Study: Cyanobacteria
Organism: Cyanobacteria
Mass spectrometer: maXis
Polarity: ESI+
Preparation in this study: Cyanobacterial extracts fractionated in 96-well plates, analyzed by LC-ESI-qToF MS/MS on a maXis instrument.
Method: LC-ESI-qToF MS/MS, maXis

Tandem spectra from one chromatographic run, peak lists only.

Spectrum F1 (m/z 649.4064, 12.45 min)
dominant, above 50% of base peak: 513.235
major, 20-50%: 514.238,581.199
minor, 5-20%: 117.850,123.029,135.166,159.056,226.868,282.213,362.807,424.180,425.210,447.758,475.715,513.311,515.245,517.376,546.233,554.256,606.831,609.279,614.264,645.264,646.307,647.194,647.244,647.279,647.320

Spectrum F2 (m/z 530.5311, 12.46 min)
dominant, above 50% of base peak: 226.910
major, 20-50%: 136.085,158.933,174.059,227.918,243.003,280.222,299.223,309.264,317.222,330.319,386.111,400.916,422.805,430.828,488.939,491.309,495.242,497.219,498.811,505.207,506.370,511.204,525.150,527.245,527.295
minor, 5-20%: 466.676,489.991

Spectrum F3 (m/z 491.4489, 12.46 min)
dominant, above 50% of base peak: 216.882,226.909,242.237,270.265,450.907,489.228,489.328
major, 20-50%: 98.049,191.064,213.140,220.996,252.928,268.715,269.201,286.920,299.843,308.704,318.816,378.656,405.283,413.192,424.734,440.930,447.293,470.699,471.699,488.174,488.757

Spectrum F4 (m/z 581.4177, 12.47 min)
dominant, above 50% of base peak: 513.329
major, 20-50%: 514.329
minor, 5-20%: 149.107,165.795,176.004,224.119,226.916,243.260,255.237,271.045,282.256,283.268,284.240,449.324,492.474,493.451,514.254,515.334,521.676,544.457,576.797,577.751,578.488,579.395,579.484
trace, below 5%: 326.141,400.840,419.155

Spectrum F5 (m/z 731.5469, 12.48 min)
dominant, above 50% of base peak: 158.932,226.911,430.837,662.414,727.878
major, 20-50%: 108.032,146.095,177.019,179.028,194.041,216.880,264.070,306.189,334.189,454.302,510.475,513.326,535.344,552.337,566.779,637.270,645.452,664.443,667.374,686.312,687.320,729.440,729.661

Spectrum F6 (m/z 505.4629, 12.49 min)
dominant, above 50% of base peak: 505.457
minor, 5-20%: 184.889,238.176,256.262,284.292,320.866,371.159,371.682,428.297,439.152,502.501,503.438
trace, below 5%: 200.947,226.955,228.967,250.118,253.256,270.319,300.887,300.963,321.873,361.177,435.391,456.920,461.393,474.055,493.708,503.337

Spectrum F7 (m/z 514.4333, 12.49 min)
dominant, above 50% of base peak: 158.966,183.210,226.957,242.923,243.949,277.143,301.219,354.900,438.442,474.464,475.467,476.469,482.803,493.514,510.941,512.206,512.322,512.409
major, 20-50%: 229.856,285.193,313.252,447.362,447.846,471.360,473.378,493.558,511.306,511.548

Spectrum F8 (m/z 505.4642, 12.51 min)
dominant, above 50% of base peak: 505.465
minor, 5-20%: 256.266,284.298
trace, below 5%: 185.886,200.203,226.951,232.100,232.992,238.182,251.252,262.894,302.218,309.884,326.337,358.776,362.339,364.418,375.213,383.398,389.179,419.383,420.958,428.883,445.215,472.268,488.436,502.834,503.343
